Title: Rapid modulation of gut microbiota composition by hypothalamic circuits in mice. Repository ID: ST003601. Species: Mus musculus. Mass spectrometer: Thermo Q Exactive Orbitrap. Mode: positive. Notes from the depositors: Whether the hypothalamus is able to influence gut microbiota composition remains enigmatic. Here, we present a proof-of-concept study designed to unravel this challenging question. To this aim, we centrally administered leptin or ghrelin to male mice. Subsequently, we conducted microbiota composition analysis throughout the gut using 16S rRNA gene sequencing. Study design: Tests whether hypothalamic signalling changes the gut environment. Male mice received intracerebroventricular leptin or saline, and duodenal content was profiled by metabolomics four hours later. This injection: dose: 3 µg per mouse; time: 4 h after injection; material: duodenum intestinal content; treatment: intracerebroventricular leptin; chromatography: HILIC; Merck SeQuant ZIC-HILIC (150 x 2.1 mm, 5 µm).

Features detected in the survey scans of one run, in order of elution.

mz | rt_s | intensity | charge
79.9923 | 646 | 1.0e6 | -
80.9867 | 646 | 8.1e5 | -
376.8062 | 646 | 5.3e5 | -
112.8957 | 646 | 2.6e5 | -
79.9848 | 646 | 2.3e5 | -
106.9506 | 646 | 1.3e5 | -
79.9929 | 650 | 4.2e5 | -
79.9940 | 650 | 2.7e5 | -
152.0221 | 650 | 2.0e5 | -
319.1398 | 650 | 2.0e5 | -
81.0419 | 650 | 1.1e5 | -
132.9049 | 653 | 1.2e5 | -
166.0931 | 653 | 9.7e4 | -
141.0657 | 656 | 3.3e5 | -
80.0084 | 656 | 2.8e5 | -
185.9597 | 656 | 2.4e5 | -
178.1225 | 656 | 5.7e4 | -
148.0038 | 659 | 1.6e6 | -
157.0971 | 659 | 7.4e5 | -
413.2028 | 659 | 5.5e5 | -
284.1601 | 659 | 4.3e5 | -
232.1290 | 659 | 2.3e5 | -
128.0816 | 659 | 1.1e5 | -
189.0522 | 659 | 1.0e5 | -
124.0588 | 659 | 9.7e4 | -
125.1075 | 659 | 6.5e4 | -
64.0160 | 663 | 1.8e6 | -
130.1591 | 663 | 9.2e5 | 1
198.0872 | 663 | 8.0e5 | -
156.1018 | 663 | 1.9e5 | -
172.1330 | 663 | 1.7e5 | -
133.1077 | 663 | 1.1e5 | -
448.2395 | 663 | 1.0e5 | -
140.0817 | 663 | 8.1e4 | -
152.0817 | 663 | 6.5e4 | -
153.0659 | 663 | 5.7e4 | -
162.0760 | 666 | 1.8e6 | -
124.1001 | 666 | 1.7e6 | -
189.1233 | 666 | 1.5e6 | -
215.0694 | 666 | 1.1e6 | -
245.1857 | 666 | 8.1e5 | -
432.2447 | 666 | 6.6e5 | -
203.1390 | 666 | 6.6e5 | -
117.0658 | 666 | 6.3e5 | -
347.1921 | 666 | 5.3e5 | -
188.1028 | 666 | 4.5e5 | -
116.1069 | 666 | 2.7e5 | -
204.1231 | 666 | 1.6e5 | -
377.2028 | 666 | 1.5e5 | -
105.0693 | 666 | 7.9e4 | -
156.1384 | 666 | 7.5e4 | -
122.0964 | 669 | 9.5e5 | -
314.1706 | 669 | 8.4e5 | -
333.1763 | 669 | 7.9e5 | -
121.0648 | 669 | 7.1e5 | -
502.2617 | 669 | 6.3e5 | -
388.2187 | 669 | 4.7e5 | -
342.1655 | 669 | 4.6e5 | -
121.0841 | 669 | 4.5e5 | -
120.0700 | 669 | 4.5e5 | -
219.1336 | 669 | 4.5e5 | -
322.1062 | 669 | 4.1e5 | -
334.1602 | 669 | 3.2e5 | -
758.5688 | 669 | 3.1e5 | 1
111.0441 | 669 | 3.1e5 | -
106.0685 | 669 | 2.9e5 | -
204.1342 | 669 | 2.7e5 | -
242.1577 | 669 | 2.6e5 | -
276.1549 | 669 | 2.6e5 | -
782.5699 | 669 | 2.3e5 | -
90.0690 | 669 | 2.2e5 | -
786.6010 | 669 | 2.2e5 | -
317.1814 | 669 | 1.9e5 | -
243.1700 | 669 | 1.8e5 | -
374.2027 | 669 | 1.8e5 | -
227.1385 | 669 | 1.6e5 | -
288.1550 | 669 | 1.6e5 | -
110.0600 | 669 | 1.3e5 | -
96.0443 | 669 | 1.2e5 | -
209.0921 | 669 | 1.1e5 | -
107.0490 | 669 | 1.1e5 | -
111.0916 | 672 | 8.2e5 | -
124.0726 | 672 | 3.4e5 | -
93.0587 | 672 | 2.8e5 | -
148.0426 | 672 | 2.4e5 | -
103.0542 | 672 | 1.9e5 | -
201.1233 | 672 | 1.7e5 | -
78.0671 | 672 | 1.4e5 | -
124.0871 | 672 | 8.4e4 | -
264.1427 | 675 | 1.5e6 | -
90.0776 | 675 | 1.1e6 | -
90.0314 | 675 | 8.8e5 | -
285.1278 | 675 | 7.6e5 | -
90.0496 | 675 | 6.8e5 | -
160.0966 | 675 | 4.6e5 | -
90.0614 | 675 | 4.5e5 | -
236.1489 | 675 | 3.6e5 | -
107.0654 | 675 | 2.6e5 | -
262.1395 | 675 | 1.3e5 | -
185.1283 | 675 | 1.3e5 | -
80.0369 | 675 | 1.1e5 | -
87.0786 | 678 | 1.0e6 | -
245.1354 | 678 | 2.5e5 | -
141.1022 | 678 | 2.4e5 | -
192.1018 | 678 | 1.5e5 | -
182.0303 | 678 | 1.1e5 | -
144.1018 | 682 | 1.6e6 | -
175.1073 | 682 | 5.4e5 | -
83.0807 | 682 | 2.1e5 | -
197.0007 | 682 | 9.4e4 | -
361.2072 | 682 | 9.3e4 | -
137.0458 | 685 | 1.6e6 | -
205.1182 | 685 | 5.3e5 | -
76.0393 | 685 | 4.4e5 | -
407.2285 | 685 | 4.1e5 | -
363.1866 | 685 | 2.7e5 | -
114.0617 | 685 | 1.7e5 | -
390.1978 | 685 | 1.5e5 | -
141.1134 | 688 | 1.6e6 | 1
112.0228 | 688 | 6.7e5 | -
182.9851 | 688 | 3.7e5 | -
188.1281 | 688 | 3.2e5 | -
84.0442 | 688 | 2.7e5 | -
270.1447 | 688 | 2.6e5 | -
116.1069 | 688 | 2.3e5 | -
129.1046 | 688 | 1.9e5 | -
215.1390 | 688 | 1.3e5 | -
184.0733 | 688 | 8.1e4 | -
104.0528 | 688 | 7.7e4 | -
134.1085 | 688 | 5.6e4 | -
102.0550 | 691 | 1.6e6 | -
100.0756 | 691 | 1.2e6 | -
171.0763 | 691 | 6.0e5 | -
114.0621 | 691 | 2.5e5 | -
461.2354 | 691 | 2.2e5 | -
139.0865 | 691 | 1.3e5 | -
140.0818 | 691 | 1.2e5 | -
231.0978 | 691 | 1.1e5 | -
81.0415 | 691 | 9.5e4 | -
168.0903 | 691 | 7.8e4 | -
112.0758 | 691 | 7.6e4 | -
502.4971 | 691 | 6.9e4 | -
87.0999 | 691 | 5.0e4 | -
122.0714 | 694 | 9.0e5 | -
269.1131 | 694 | 3.4e5 | -
144.0477 | 694 | 3.2e5 | -
156.9638 | 694 | 1.5e5 | -
140.0682 | 694 | 1.4e5 | -
179.0484 | 694 | 1.1e5 | -
136.0427 | 694 | 7.4e4 | -
377.3239 | 694 | 6.7e4 | -
510.0118 | 697 | 1.2e6 | -
134.0188 | 697 | 7.7e5 | -
158.9716 | 697 | 5.6e5 | -
64.0296 | 697 | 4.5e5 | -
226.9628 | 697 | 4.3e5 | -
269.9933 | 697 | 2.4e5 | -
164.0293 | 697 | 2.1e5 | -
105.0363 | 697 | 1.7e5 | -
64.0119 | 697 | 1.3e5 | -
210.0501 | 697 | 1.1e5 | -
64.0103 | 697 | 1.0e5 | -
460.0213 | 697 | 1.0e5 | -
702.8630 | 701 | 1.7e6 | -
240.9669 | 701 | 1.3e6 | -
64.0174 | 701 | 1.3e6 | -
308.9542 | 701 | 1.2e6 | -
199.9906 | 701 | 1.1e6 | -
770.8506 | 701 | 1.0e6 | -
64.0178 | 701 | 9.4e5 | -
106.0394 | 701 | 9.4e5 | -
104.9924 | 701 | 9.0e5 | -
376.9417 | 701 | 8.9e5 | -
105.0461 | 701 | 8.4e5 | -
838.8377 | 701 | 7.4e5 | -
444.9291 | 701 | 6.9e5 | -
512.9167 | 701 | 4.6e5 | -
64.0020 | 701 | 3.9e5 | -
90.9737 | 701 | 3.8e5 | -
580.9041 | 701 | 3.4e5 | -
82.0264 | 701 | 3.1e5 | -
105.0130 | 701 | 2.6e5 | -
370.0519 | 701 | 2.4e5 | -
105.0703 | 701 | 2.3e5 | -
64.0199 | 701 | 2.0e5 | -
90.9999 | 701 | 1.9e5 | -
90.9729 | 701 | 1.8e5 | -
135.0028 | 701 | 1.8e5 | -
90.9719 | 701 | 1.7e5 | -
176.0659 | 701 | 1.5e5 | -
216.9226 | 701 | 1.5e5 | -
202.0063 | 701 | 1.4e5 | -
243.9415 | 701 | 8.5e4 | -
126.0662 | 701 | 7.9e4 | -
175.9541 | 701 | 7.1e4 | -
122.0580 | 701 | 6.2e4 | -
105.0454 | 704 | 5.4e5 | -
105.0472 | 704 | 4.1e5 | -
158.9705 | 704 | 3.0e5 | -
105.0143 | 704 | 2.9e5 | -
146.0188 | 704 | 2.3e5 | -
392.0340 | 704 | 1.8e5 | -
90.9807 | 704 | 1.8e5 | -
146.1652 | 704 | 1.6e5 | -
175.1104 | 704 | 1.5e5 | -
105.0495 | 704 | 1.4e5 | -
132.1130 | 704 | 1.4e5 | -
63.0637 | 704 | 1.3e5 | -
75.0571 | 704 | 1.1e5 | -
133.0002 | 704 | 8.3e4 | -
425.3364 | 704 | 6.7e4 | -
242.9252 | 704 | 5.7e4 | -
140.0702 | 704 | 5.5e4 | -
68.0496 | 704 | 5.4e4 | -
83.0216 | 704 | 5.0e4 | -
230.0957 | 707 | 1.2e6 | -
252.0776 | 707 | 6.7e5 | -
369.0066 | 707 | 2.3e5 | -
217.1045 | 707 | 1.2e5 | -
98.0601 | 707 | 1.1e5 | -
441.3400 | 707 | 5.0e4 | -
327.0149 | 710 | 1.6e6 | -
169.0583 | 710 | 7.5e5 | -
395.0024 | 710 | 7.2e5 | -
177.1021 | 710 | 3.4e5 | -
171.0764 | 710 | 1.7e5 | -
347.0246 | 710 | 1.3e5 | -
357.2242 | 710 | 8.2e4 | -
76.0570 | 714 | 2.1e5 | -
76.0364 | 714 | 1.6e5 | -
325.0431 | 714 | 1.5e5 | -
81.0472 | 714 | 1.3e5 | -
76.0354 | 714 | 1.2e5 | -
178.9927 | 714 | 8.1e4 | -
374.2032 | 717 | 8.9e5 | -
83.0580 | 717 | 4.7e5 | -
77.0364 | 717 | 2.8e5 | -
175.1074 | 717 | 2.2e5 | -
173.0784 | 717 | 1.7e5 | -
83.0812 | 717 | 1.6e5 | -
166.0926 | 717 | 6.8e4 | -
123.0917 | 717 | 6.5e4 | -
79.9897 | 720 | 1.2e6 | -
150.0138 | 720 | 1.2e6 | -
191.1026 | 720 | 8.7e5 | -
170.0923 | 720 | 7.6e5 | -
67.0418 | 720 | 5.0e5 | -
348.0700 | 720 | 4.2e5 | 1
166.0533 | 720 | 4.0e5 | -
360.1874 | 720 | 2.7e5 | -
114.0331 | 720 | 1.4e5 | -
128.1071 | 720 | 1.4e5 | -
333.1765 | 720 | 1.0e5 | -
130.1087 | 720 | 9.4e4 | -
126.0219 | 720 | 8.3e4 | -
81.0252 | 720 | 6.3e4 | -
165.1022 | 720 | 5.8e4 | -
204.1230 | 720 | 5.4e4 | -
759.5705 | 720 | 5.2e4 | -
203.1026 | 723 | 7.7e5 | -
88.0393 | 723 | 6.7e5 | -
60.0447 | 723 | 4.1e5 | -
114.0623 | 723 | 4.0e5 | -
173.0209 | 723 | 3.6e5 | -
116.0342 | 723 | 3.5e5 | -
87.0553 | 723 | 3.1e5 | -
120.1019 | 723 | 2.8e5 | -
219.0975 | 723 | 2.6e5 | -
467.2974 | 723 | 1.7e5 | -
81.0423 | 723 | 1.6e5 | -
74.0236 | 723 | 1.1e5 | -
276.1187 | 723 | 9.3e4 | -
97.0761 | 723 | 9.0e4 | -
601.3332 | 723 | 8.4e4 | -
107.0492 | 723 | 5.6e4 | -
367.1433 | 726 | 5.4e5 | -
139.0552 | 726 | 4.3e5 | -
327.1658 | 726 | 1.8e5 | -
277.1028 | 726 | 1.8e5 | -
347.1922 | 726 | 1.7e5 | -
216.9847 | 726 | 1.2e5 | -
133.1077 | 726 | 4.5e4 | -
119.0822 | 726 | 3.9e4 | -
79.9898 | 730 | 1.1e6 | -
178.0086 | 730 | 5.0e5 | -
164.0918 | 730 | 2.6e5 | -
568.2908 | 730 | 1.8e5 | -
341.1815 | 730 | 1.5e5 | -
306.1293 | 730 | 1.5e5 | -
152.0221 | 730 | 1.2e5 | -
150.0761 | 730 | 1.2e5 | -
114.0741 | 730 | 1.0e5 | -
118.0906 | 730 | 9.0e4 | -
166.0935 | 730 | 9.0e4 | -
434.2240 | 730 | 8.2e4 | -
114.0570 | 730 | 6.8e4 | -
172.1332 | 730 | 6.5e4 | -
109.0761 | 730 | 6.2e4 | -
175.1105 | 730 | 5.6e4 | -
98.0713 | 730 | 3.7e4 | -
138.0913 | 733 | 1.6e6 | -
123.0553 | 733 | 1.0e6 | -
221.1131 | 733 | 5.2e5 | -
244.1289 | 733 | 3.0e5 | -
329.2180 | 733 | 2.1e5 | -
132.1072 | 733 | 1.8e5 | -
349.1713 | 733 | 1.5e5 | -
75.0554 | 733 | 1.3e5 | -
179.1036 | 733 | 1.2e5 | -
125.1074 | 733 | 8.8e4 | -
78.0460 | 733 | 7.1e4 | -
304.1500 | 733 | 6.8e4 | -
81.0482 | 733 | 6.5e4 | -
369.2131 | 733 | 6.2e4 | -
154.0861 | 733 | 5.8e4 | -
373.3136 | 733 | 3.8e4 | -
420.2085 | 736 | 6.1e4 | -
387.2959 | 736 | 5.9e4 | -
118.0828 | 739 | 5.7e4 | -
319.1609 | 742 | 8.7e5 | -
204.0979 | 742 | 6.5e5 | -
341.1429 | 742 | 3.7e5 | -
437.1336 | 742 | 3.2e5 | -
249.1079 | 742 | 3.0e5 | -
407.2650 | 742 | 1.6e5 | -
84.0663 | 742 | 6.3e4 | -
209.9459 | 742 | 4.6e4 | -
175.9542 | 742 | 4.5e4 | -
205.0819 | 745 | 3.5e5 | -
247.1651 | 745 | 2.3e5 | -
107.9669 | 745 | 2.2e5 | -
425.2507 | 745 | 1.3e5 | -
148.9935 | 745 | 8.5e4 | -
229.1182 | 745 | 7.4e4 | -
80.9480 | 745 | 5.4e4 | -
269.1072 | 745 | 5.4e4 | -
167.1179 | 745 | 4.7e4 | -
759.5709 | 745 | 4.4e4 | -
228.1956 | 745 | 4.2e4 | -
89.0792 | 745 | 3.6e4 | -
177.0870 | 749 | 1.7e6 | 1
136.0968 | 749 | 8.7e4 | -
126.0550 | 752 | 5.2e5 | -
132.0656 | 752 | 4.1e5 | -
121.0760 | 752 | 1.9e5 | -
114.1277 | 752 | 1.8e5 | -
230.1134 | 752 | 1.8e5 | -
110.0596 | 752 | 1.6e5 | -
180.1019 | 752 | 1.6e5 | -
139.0946 | 752 | 1.5e5 | -
75.0571 | 752 | 1.2e5 | -
435.2710 | 752 | 9.6e4 | -
122.0681 | 752 | 7.8e4 | -
217.1544 | 752 | 7.7e4 | -
128.1433 | 752 | 7.3e4 | -
213.1232 | 752 | 6.6e4 | -
126.1278 | 752 | 6.5e4 | -
222.1488 | 752 | 5.8e4 | -
145.0971 | 752 | 5.4e4 | -
149.0710 | 752 | 5.4e4 | -
186.0760 | 752 | 5.4e4 | -
156.1018 | 752 | 5.0e4 | -
185.0921 | 752 | 4.8e4 | -
245.1858 | 752 | 4.5e4 | -
83.0493 | 752 | 4.3e4 | -
168.0902 | 752 | 4.3e4 | -
117.0677 | 752 | 4.0e4 | -
165.0547 | 752 | 3.8e4 | -
640.4390 | 755 | 7.1e5 | 1
401.2869 | 755 | 4.3e5 | 1
113.0710 | 755 | 2.5e5 | -
204.0866 | 755 | 2.0e5 | -
333.1403 | 755 | 1.6e5 | -
302.0632 | 755 | 6.5e4 | -
123.0553 | 759 | 1.0e6 | -
114.0623 | 759 | 4.8e5 | -
114.0333 | 759 | 1.9e5 | -
372.3104 | 759 | 1.5e5 | -
89.0708 | 759 | 1.5e5 | -
166.0805 | 759 | 1.2e5 | -
143.1179 | 759 | 8.7e4 | -
469.2227 | 759 | 7.4e4 | -
133.0990 | 759 | 7.1e4 | -
106.0527 | 759 | 6.0e4 | -
219.1338 | 759 | 5.8e4 | -
180.0870 | 759 | 5.6e4 | -
115.0726 | 759 | 5.6e4 | -
172.0716 | 759 | 5.1e4 | -
81.0337 | 759 | 4.7e4 | -
95.0564 | 759 | 4.6e4 | -
233.1497 | 759 | 4.5e4 | -
199.1078 | 759 | 4.0e4 | -
137.1072 | 759 | 3.9e4 | -
145.9855 | 759 | 3.9e4 | -
100.0757 | 762 | 1.4e6 | -
81.9879 | 762 | 1.0e5 | -
159.1129 | 762 | 4.7e4 | -
388.3051 | 762 | 4.0e4 | -
238.0449 | 765 | 1.7e6 | -
453.2818 | 765 | 8.5e5 | 1
